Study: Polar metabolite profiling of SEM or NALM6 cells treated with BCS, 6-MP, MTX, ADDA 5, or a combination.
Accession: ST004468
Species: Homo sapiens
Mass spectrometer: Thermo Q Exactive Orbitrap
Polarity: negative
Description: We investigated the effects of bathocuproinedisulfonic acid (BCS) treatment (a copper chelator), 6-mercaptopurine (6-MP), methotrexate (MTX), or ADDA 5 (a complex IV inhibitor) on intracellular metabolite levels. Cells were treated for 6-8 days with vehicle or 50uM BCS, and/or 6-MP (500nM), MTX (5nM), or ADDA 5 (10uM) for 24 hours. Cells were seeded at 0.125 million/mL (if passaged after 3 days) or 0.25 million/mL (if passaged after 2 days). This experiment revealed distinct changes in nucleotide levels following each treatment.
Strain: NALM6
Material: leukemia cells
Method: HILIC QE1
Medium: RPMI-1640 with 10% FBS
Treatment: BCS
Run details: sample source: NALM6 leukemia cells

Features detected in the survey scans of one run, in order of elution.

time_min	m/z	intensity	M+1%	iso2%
8.63	396.972	6.4e5	-	-
8.63	412.066	6.3e5	-	-
8.63	193.062	6.2e5	-	-
8.63	563.949	6.1e5	-	-
8.63	181.992	5.9e5	-	-
8.63	183.013	5.9e5	-	-
8.63	341.046	5.6e5	-	-
8.63	225.052	5.6e5	-	-
8.63	139.004	5.5e5	-	-
8.63	433.085	5.5e5	-	-
8.63	260.072	5.4e5	-	-
8.63	538.083	5.4e5	-	-
8.63	286.051	5.3e5	-	-
8.63	437.084	5.2e5	-	-
8.63	230.067	4.8e5	-	-
8.63	229.036	4.8e5	-	-
8.63	408.060	4.6e5	-	-
8.63	183.007	4.6e5	-	-
8.63	138.002	4.6e5	-	-
8.63	379.034	4.5e5	-	-
8.63	198.986	4.5e5	-	-
8.63	172.062	4.3e5	-	-
8.63	497.051	4.3e5	-	-
8.63	167.005	4.3e5	-	-
8.63	459.066	4.3e5	-	-
8.63	390.050	4.2e5	-	-
8.63	401.991	4.0e5	-	-
8.63	236.998	4.0e5	-	-
8.66	88.988	2.4e6	-	-
8.66	154.004	6.4e5	-	-
8.66	86.025	4.6e5	-	-
8.69	78.959	2.4e6	-	-
8.69	171.014	1.2e6	-	-
8.69	153.031	6.4e5	-	-
8.69	198.004	5.2e5	-	-
8.71	432.081	2.6e6	-	-
8.71	291.084	1.2e6	10	-
8.71	160.041	1.1e6	-	-
8.71	196.062	1.0e6	-	-
8.71	192.988	9.8e5	-	-
8.71	259.058	8.8e5	-	-
8.71	273.073	8.4e5	-	-
8.71	499.062	8.2e5	18	-
8.71	678.074	7.9e5	12	-
8.71	170.010	7.3e5	-	-
8.71	259.978	6.2e5	-	-
8.71	142.051	5.4e5	-	-
8.71	385.017	5.4e5	-	-
8.71	603.092	5.4e5	-	-
8.71	567.983	5.0e5	-	-
8.71	371.020	4.9e5	-	-
8.71	197.977	4.7e5	-	-
8.71	247.094	4.4e5	-	-
8.71	546.100	4.3e5	-	-
8.71	537.017	4.3e5	-	-
8.71	433.073	4.2e5	-	-
8.77	76.012	5.2e5	-	-
8.79	129.031	7.8e5	-	-
8.79	336.071	6.8e5	-	-
8.79	118.999	6.8e5	-	-
8.85	89.025	4.2e6	-	-
8.85	367.053	3.6e6	-	-
8.85	248.969	1.8e6	10	10
8.85	274.057	1.7e6	10	-
8.85	275.042	1.4e6	-	-
8.85	140.965	1.3e6	-	-
8.85	305.052	1.3e6	-	-
8.85	365.085	1.0e6	3	-
8.85	249.062	9.5e5	-	-
8.85	248.078	9.5e5	-	-
8.85	144.030	8.6e5	-	-
8.85	458.041	8.2e5	-	-
8.85	294.084	7.6e5	-	-
8.85	319.031	7.2e5	-	-
8.85	72.993	6.5e5	-	-
8.85	267.073	5.9e5	-	-
8.85	130.999	5.8e5	-	-
8.85	290.991	5.8e5	-	-
8.85	133.014	5.3e5	-	-
8.85	193.024	5.0e5	-	-
8.85	76.970	4.8e5	-	-
8.85	337.056	4.5e5	-	-
8.85	276.073	4.4e5	-	-
8.85	293.176	4.4e5	-	-
8.85	217.016	4.4e5	-	-
8.85	207.015	4.3e5	-	-
8.85	116.983	4.2e5	-	-
8.85	191.011	4.1e5	-	-
8.85	336.106	4.1e5	-	-
8.93	144.007	1.7e6	-	-
8.95	306.986	5.7e6	13	-
8.95	408.048	5.6e6	-	-
8.95	257.982	5.3e6	-	-
8.95	390.037	4.6e6	-	-
8.95	313.045	2.7e6	10	-
8.95	606.076	2.4e6	18	-
8.95	381.982	2.2e6	-	-
8.95	381.045	2.1e6	8	-
8.95	426.058	2.0e6	-	-
8.95	248.969	1.9e6	-	-
